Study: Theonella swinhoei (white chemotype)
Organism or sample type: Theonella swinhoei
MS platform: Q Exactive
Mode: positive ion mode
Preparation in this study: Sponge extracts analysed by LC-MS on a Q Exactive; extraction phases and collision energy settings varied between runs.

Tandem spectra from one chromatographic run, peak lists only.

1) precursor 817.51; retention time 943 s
121.1009 232
123.0801 344
147.1163 293
149.1322 230
159.1164 201
183.1382 690
223.1690 999
263.2002 411
267.2316 213
592.3039 218

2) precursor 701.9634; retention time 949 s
98.0603 145
256.1652 161
282.1803 334
306.1804 829
307.1603 405
324.1908 498
370.2732 154
482.2961 278
483.3573 999
484.3602 352

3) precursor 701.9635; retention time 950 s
98.0602 176
256.1648 143
282.1804 359
306.1804 885
307.1606 437
324.1909 519
370.2728 181
482.2964 278
483.3574 999
484.3600 371

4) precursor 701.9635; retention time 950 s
98.0603 158
256.1649 145
282.1803 360
306.1803 833
307.1598 405
324.1909 519
370.2728 175
482.2963 300
483.3571 999
484.3602 389

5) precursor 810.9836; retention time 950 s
220.1175 240
224.1277 258
282.1801 206
348.1906 999
349.1757 278
366.1982 322
368.2937 79
482.2969 83
509.3740 325
615.4004 222

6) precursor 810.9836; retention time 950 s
220.1178 284
224.1271 369
282.1813 218
348.1909 999
349.1696 362
366.2000 422
368.2932 124
502.3159 93
509.3745 265
615.3979 262

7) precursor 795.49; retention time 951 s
176.9835 32
183.1368 38
223.1686 35
245.1889 57
348.1891 48
704.3865 53
749.5974 55
752.5121 56
795.4808 999

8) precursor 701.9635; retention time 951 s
98.0602 152
256.1648 148
282.1804 350
306.1804 874
307.1603 434
324.1909 532
370.2728 162
482.2963 287
483.3574 999
484.3602 342

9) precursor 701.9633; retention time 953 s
98.0602 156
256.1650 149
282.1804 368
306.1803 864
307.1605 414
324.1908 519
370.2729 154
482.2961 279
483.3573 999
484.3601 372

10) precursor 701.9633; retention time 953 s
98.0602 170
256.1650 152
282.1806 372
306.1805 929
307.1604 443
324.1910 527
370.2732 164
482.2967 290
483.3576 999
484.3602 400

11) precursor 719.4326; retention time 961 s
107.0858 47
123.0804 46
379.2076 73
398.3464 46
495.3249 82
546.3868 45
605.4025 670
606.4033 583
607.4080 71
719.4327 999

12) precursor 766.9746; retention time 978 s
224.1277 505
282.1806 321
348.1906 872
349.1700 299
366.2011 346
501.3678 999
502.3713 302
605.4025 380
606.4052 213
765.4745 392

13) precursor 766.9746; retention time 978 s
224.1273 425
282.1798 260
348.1907 938
349.1761 275
366.2015 356
482.2949 178
501.3673 999
502.3722 386
605.4031 238
765.4726 212

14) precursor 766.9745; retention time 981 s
224.1276 399
282.1802 276
348.1902 843
349.1754 235
366.2006 413
388.1841 88
482.2936 223
501.3687 999
502.3698 311
545.3882 146

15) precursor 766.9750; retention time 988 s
224.1276 245
282.1802 256
348.1908 800
349.1712 294
366.2010 331
370.2735 121
482.2975 232
483.3571 999
484.3602 298
527.3827 111

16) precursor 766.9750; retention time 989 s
224.1274 410
282.1808 287
348.1910 867
349.1758 297
366.2017 337
370.2735 161
482.2960 163
483.3575 999
484.3604 411
527.3853 120

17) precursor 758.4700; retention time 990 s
224.1276 398
256.1643 148
282.1802 372
348.1909 896
349.1759 237
366.2015 262
370.2728 179
482.2959 197
483.3564 999
484.3618 381

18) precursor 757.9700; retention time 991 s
224.1281 307
282.1804 288
348.1907 942
349.1755 251
366.2013 312
370.2729 142
482.2967 169
483.3569 999
484.3600 379
603.5283 66

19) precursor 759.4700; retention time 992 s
224.1278 335
256.1644 156
282.1806 193
348.1911 993
349.1695 381
366.2007 255
370.2720 179
482.2943 203
483.3576 999
484.3601 425

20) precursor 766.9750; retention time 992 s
224.1278 345
256.1653 125
282.1809 279
314.0856 202
348.1909 878
349.1706 335
366.2010 363
482.2976 183
483.3575 999
484.3604 371

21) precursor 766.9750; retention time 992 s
224.1275 387
282.1805 260
314.0852 202
348.1910 867
349.1706 316
366.2013 401
370.2732 165
482.2964 185
483.3576 999
484.3600 326

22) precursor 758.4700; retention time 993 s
223.1693 210
224.1270 424
282.1804 238
348.1912 999
349.1758 320
366.2005 323
370.2723 113
482.2943 227
483.3576 985
484.3605 413

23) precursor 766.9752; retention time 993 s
224.1276 410
282.1807 299
314.0857 240
348.1907 931
349.1759 274
366.2012 388
370.2723 140
482.2969 225
483.3576 999
484.3609 342

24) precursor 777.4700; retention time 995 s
165.9645 43
202.7669 51
250.9179 49
282.1783 55
348.1870 72
483.3583 119
495.3198 72
617.3991 999
618.4031 335
777.4752 783

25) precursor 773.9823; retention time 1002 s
238.1432 413
282.1812 258
300.1910 79
362.2057 817
363.1956 323
380.2191 315
482.2971 249
501.3677 999
502.3681 462
545.3944 174

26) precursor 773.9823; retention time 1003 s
238.1430 355
282.1806 232
362.2066 717
363.1973 173
364.1936 68
380.2175 237
482.2963 155
501.3680 999
502.3703 312
545.3935 137

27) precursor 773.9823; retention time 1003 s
238.1431 536
256.1645 165
282.1809 327
300.1905 77
362.2057 999
363.1974 323
380.2167 276
482.2952 81
501.3683 981
502.3702 437

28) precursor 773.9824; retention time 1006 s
238.1432 385
256.1647 125
282.1813 249
362.2060 667
363.1894 189
380.2159 268
482.2955 181
501.3676 999
502.3715 319
545.3978 98

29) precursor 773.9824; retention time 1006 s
223.1693 87
238.1430 489
282.1801 209
362.2065 999
363.1886 332
380.2166 258
482.2966 236
501.3679 998
502.3700 324
545.3920 83

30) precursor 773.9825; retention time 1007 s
238.1435 316
256.1647 59
282.1793 120
362.2066 699
363.1962 86
380.2179 325
501.3677 999
502.3709 326
752.4670 58
756.7949 63

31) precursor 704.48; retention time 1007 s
107.0857 74
123.0802 87
145.1006 51
149.1323 50
183.1375 104
223.1685 132
263.1999 98
267.2312 56
363.2132 999
364.2165 266

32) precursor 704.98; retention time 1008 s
99.0807 42
107.0858 41
123.0804 59
147.1165 48
183.1378 90
223.1687 101
263.1997 73
363.2132 999
364.2167 304
365.2190 58

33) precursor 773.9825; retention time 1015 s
238.1431 385
256.1649 126
282.1802 239
362.2066 982
363.1868 303
370.2729 101
380.2170 321
482.2971 194
483.3574 999
484.3605 383

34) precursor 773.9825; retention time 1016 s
238.1431 446
256.1648 140
282.1801 190
362.2064 901
363.1952 247
370.2748 160
380.2173 357
482.2949 182
483.3576 999
484.3597 393

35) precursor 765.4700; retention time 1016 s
238.1438 409
362.2067 951
363.1973 243
370.2728 265
380.2158 323
483.3575 999
484.3568 387
575.5022 518
576.5054 253
763.4927 879

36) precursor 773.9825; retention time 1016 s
238.1431 382
256.1649 116
282.1803 240
362.2064 816
363.1956 295
370.2721 182
380.2172 346
482.2949 215
483.3573 999
484.3603 353

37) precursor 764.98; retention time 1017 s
238.1432 493
282.1807 216
362.2064 757
363.1961 248
370.2731 198
380.2169 251
483.3571 999
484.3596 300
513.3398 507
575.5007 248

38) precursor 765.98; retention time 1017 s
238.1433 495
282.1809 249
362.2073 899
363.1870 345
370.2741 245
380.2163 365
482.2956 206
483.3570 999
484.3609 373
575.5018 219

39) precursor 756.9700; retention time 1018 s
238.1435 48
253.1112 303
254.1139 44
281.1059 582
282.1090 116
314.0858 999
315.0888 230
316.0819 129
362.2052 90
483.3575 94

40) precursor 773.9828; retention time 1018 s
238.1434 384
282.1805 253
362.2066 824
363.1954 237
370.2747 140
380.2176 300
402.1982 126
482.2973 187
483.3575 999
484.3608 399

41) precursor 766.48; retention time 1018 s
238.1429 198
282.1806 94
362.2068 424
363.1960 96
370.2741 83
380.2161 163
483.3573 368
484.3607 148
514.3420 92
764.4988 999

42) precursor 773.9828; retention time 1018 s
238.1432 347
282.1808 230
362.2068 823
363.1940 304
370.2735 142
380.2178 313
482.2968 182
483.3575 999
484.3607 356
527.3843 130

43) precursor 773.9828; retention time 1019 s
238.1433 374
256.1648 119
282.1805 212
362.2065 803
363.1954 235
380.2170 288
482.2957 187
483.3575 999
484.3608 372
527.3846 122

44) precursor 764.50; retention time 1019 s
238.1430 57
282.1805 32
362.2065 109
363.1954 34
483.3575 124
484.3610 39
513.3390 200
514.3424 51
575.5043 36
764.4982 999

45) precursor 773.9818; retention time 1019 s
238.1431 380
282.1807 206
362.2064 835
363.1952 263
370.2728 133
380.2174 304
482.2952 177
483.3573 999
484.3601 343
527.3829 140

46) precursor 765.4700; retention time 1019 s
238.1428 54
282.1803 45
362.2068 122
363.1948 36
380.2178 34
483.3572 128
484.3604 47
513.3386 160
514.3411 71
763.4949 999

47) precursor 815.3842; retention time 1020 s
115.0755 999
119.0863 65
173.0801 124
315.0645 82
355.0947 105
505.0904 94
517.1193 117
524.4321 109
628.2343 110
742.4325 117

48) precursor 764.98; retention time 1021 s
238.1437 168
282.1813 130
362.2069 352
363.1862 113
380.2183 113
483.3573 366
484.3599 125
513.3389 999
514.3421 299
575.5019 125

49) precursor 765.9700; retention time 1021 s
238.1434 452
282.1790 238
362.2061 910
380.2159 279
483.3577 999
484.3626 420
513.3380 514
514.3427 642
575.5074 239
763.4957 402

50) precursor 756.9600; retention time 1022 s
183.1369 83
223.1688 222
253.1110 279
281.1061 669
314.0858 999
315.0876 271
316.0820 169
362.2078 172
483.3568 197
603.5328 81

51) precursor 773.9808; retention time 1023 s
238.1434 387
256.1641 113
282.1804 215
362.2068 789
363.1874 253
370.2728 150
380.2171 329
482.2959 210
483.3575 999
484.3605 320

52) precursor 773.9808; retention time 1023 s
238.1434 409
256.1653 71
282.1804 260
362.2065 864
363.1862 238
380.2165 352
482.2935 146
483.3567 999
484.3616 472
527.3812 157

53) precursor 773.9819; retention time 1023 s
238.1430 394
282.1807 231
362.2068 880
363.1963 279
380.2164 340
482.2992 101
483.3579 999
484.3611 357
509.3763 74
527.3845 174

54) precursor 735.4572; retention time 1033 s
183.1375 75
223.1682 73
263.2006 37
369.2970 999
370.3000 253
391.2446 679
392.2484 173
472.4132 79
549.4871 398
550.4895 91

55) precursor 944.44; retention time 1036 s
173.0802 69
325.9011 74
327.9757 69
418.8336 75
431.1678 80
457.3452 96
472.4130 999
473.4183 391
560.3342 110
841.2544 90

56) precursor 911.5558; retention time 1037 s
182.8526 50
472.4142 999
473.4178 398
591.1949 67
854.3730 92

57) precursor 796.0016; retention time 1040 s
183.1385 113
223.1678 101
242.9446 75
263.1985 120
340.7471 86
399.3613 119
428.3865 999
429.3921 422
768.8600 103
778.7991 116

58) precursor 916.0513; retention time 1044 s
163.9335 92
173.0321 69
183.1373 115
334.8660 89
399.3614 129
428.3876 999
429.3910 172
472.4140 131
686.0112 122

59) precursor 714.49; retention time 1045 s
107.0855 101
109.1012 92
123.0802 70
155.1061 69
223.1686 99
284.8596 55
489.2483 63
655.4081 97
669.4858 60
714.4857 999

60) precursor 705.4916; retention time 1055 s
131.0703 125
133.0858 999
165.0905 133
175.0960 125
177.1119 413
209.1172 98
233.1892 268
277.2155 679
321.2416 161
691.4610 105

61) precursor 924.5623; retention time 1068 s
141.9362 48
223.1698 71
239.1026 71
486.4278 999
487.4328 170
545.3261 86

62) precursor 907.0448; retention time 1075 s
131.8787 42
138.8226 48
343.6651 64
413.3761 97
442.4026 999
443.4073 148
538.4622 113
579.0770 78
786.6334 72

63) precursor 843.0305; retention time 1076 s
161.1312 54
168.9778 51
195.9549 53
217.9133 56
223.1693 61
413.3770 149
414.3853 138
442.4022 999
443.4061 474

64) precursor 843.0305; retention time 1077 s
167.9672 63
183.1379 60
321.9165 75
413.3758 125
442.4016 999
443.4079 417
765.9451 115

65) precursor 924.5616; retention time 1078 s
208.1028 81
224.8827 81
299.2091 114
442.4031 999
443.4075 183
458.7690 103
486.4272 170
516.6297 107
725.1661 104
765.5968 115

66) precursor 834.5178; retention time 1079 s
349.2715 35
377.3069 96
394.2917 193
413.3762 149
442.4032 999
443.4074 161
484.4256 48
669.9004 31

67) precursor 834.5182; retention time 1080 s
256.7530 77
263.0511 76
377.3021 74
413.3782 113
442.4040 999
443.4085 129
484.6761 71
527.3094 84
629.7422 85
673.4272 103

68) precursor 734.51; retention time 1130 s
106.0328 59
178.0881 58
199.8145 61
374.2517 74
377.2288 109
436.2057 69
511.0502 77
590.8764 83
691.4998 96
734.5043 999

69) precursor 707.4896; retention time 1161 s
162.1660 13
285.8171 13
335.3995 12
397.4499 19
493.4252 12
707.4895 999

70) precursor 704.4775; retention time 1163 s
117.0909 147
131.0701 73
133.0858 999
134.0894 108
161.1163 53
177.1118 370
178.1153 38
221.1379 77
271.2622 90
315.2892 65

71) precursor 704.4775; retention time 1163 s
100.0368 45
117.0907 88
133.0858 999
134.0892 169
177.1120 380
178.1144 70
183.1375 50
223.1695 56
271.2619 50
686.5060 53

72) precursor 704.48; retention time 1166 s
117.0912 158
133.0857 999
134.0892 111
175.0967 37
177.1118 335
178.1153 31
221.1378 37
271.2624 77
315.2878 32

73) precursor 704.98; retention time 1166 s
117.0915 68
133.0857 999
134.0891 192
177.1122 304
178.1149 57
271.2608 41
363.3009 39
595.8089 42
642.4537 58
660.4599 41

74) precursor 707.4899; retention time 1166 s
98.9278 13
166.0721 14
353.8674 14
507.8354 17
707.4892 999

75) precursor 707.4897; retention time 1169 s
147.9804 14
486.0857 13
487.9136 15
593.1442 15
705.2268 16
707.4893 999

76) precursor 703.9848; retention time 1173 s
111.1174 35
117.0912 124
131.0702 44
133.0856 999
134.0895 94
177.1122 289
178.1151 36
221.1382 85
263.1985 32

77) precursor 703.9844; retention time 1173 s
117.0908 138
123.0803 38
131.0702 44
133.0857 999
134.0892 82
155.1058 41
161.1173 48
177.1118 376
178.1153 49
236.7878 38

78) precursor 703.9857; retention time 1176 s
117.0912 143
123.0804 53
133.0858 999
134.0892 70
177.1118 325
183.1372 47
217.1777 35
221.1370 36
223.1693 117
315.2882 38

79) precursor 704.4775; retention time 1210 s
117.0910 120
131.0707 34
133.0857 999
134.0891 120
175.0960 41
177.1120 310
178.1152 46
183.2100 47
221.1375 33

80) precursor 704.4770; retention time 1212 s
117.0911 100
123.0804 43
133.0858 999
134.0889 184
177.1119 248
178.1153 157
184.2144 42
223.7872 42
428.8739 50
629.7108 52

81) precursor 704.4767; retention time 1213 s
117.0911 138
131.0701 50
133.0857 999
134.0889 105
177.1117 371
178.1151 52
183.2102 88
221.1377 60
271.2620 43

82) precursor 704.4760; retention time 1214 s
117.0912 77
133.0856 999
134.0893 205
159.1167 36
177.1118 395
178.1145 130
183.2097 50
221.1380 42
342.0079 34
588.3719 44

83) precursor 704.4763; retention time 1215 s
117.0910 127
131.0702 61
133.0858 999
134.0893 119
175.0962 56
177.1120 330
178.1152 30
183.2104 77
221.1377 54

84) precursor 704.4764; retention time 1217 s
117.0909 110
131.0706 34
133.0857 999
134.0890 162
177.1118 277
178.1148 97
184.2131 32
223.1687 39
263.1985 34

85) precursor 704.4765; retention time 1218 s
111.1168 58
117.0909 107
131.0700 67
133.0857 999
134.0888 103
177.1119 337
183.2104 79
221.1385 81

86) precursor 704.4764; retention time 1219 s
107.0856 49
111.1171 37
113.1321 35
117.0910 150
133.0858 999
134.0893 217
177.1120 354
178.1152 110
221.1366 37
223.1696 42

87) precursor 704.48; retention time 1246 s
117.0909 134
133.0856 999
134.0895 89
177.1118 356
183.1370 36
183.2107 44
221.1373 34
223.1678 91

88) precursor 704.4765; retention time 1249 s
117.0910 57
123.0802 111
133.0856 999
134.0891 99
145.1009 118
177.1119 369
183.1375 125
183.2100 54
223.1684 203
263.1993 119

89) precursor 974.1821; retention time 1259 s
138.0215 551
161.9916 55
208.7754 55
259.0536 65
326.6978 65
337.0443 68
550.3928 999
551.3973 326

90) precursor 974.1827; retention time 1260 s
138.0215 397
155.0723 54
241.0809 65
319.2598 69
429.1057 88
452.7777 78
485.3173 102
550.3912 999
551.3943 351
557.0219 97

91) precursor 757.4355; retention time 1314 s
699.4384 214
699.9539 90
708.4482 999
708.9500 959
709.4498 484
717.4470 83
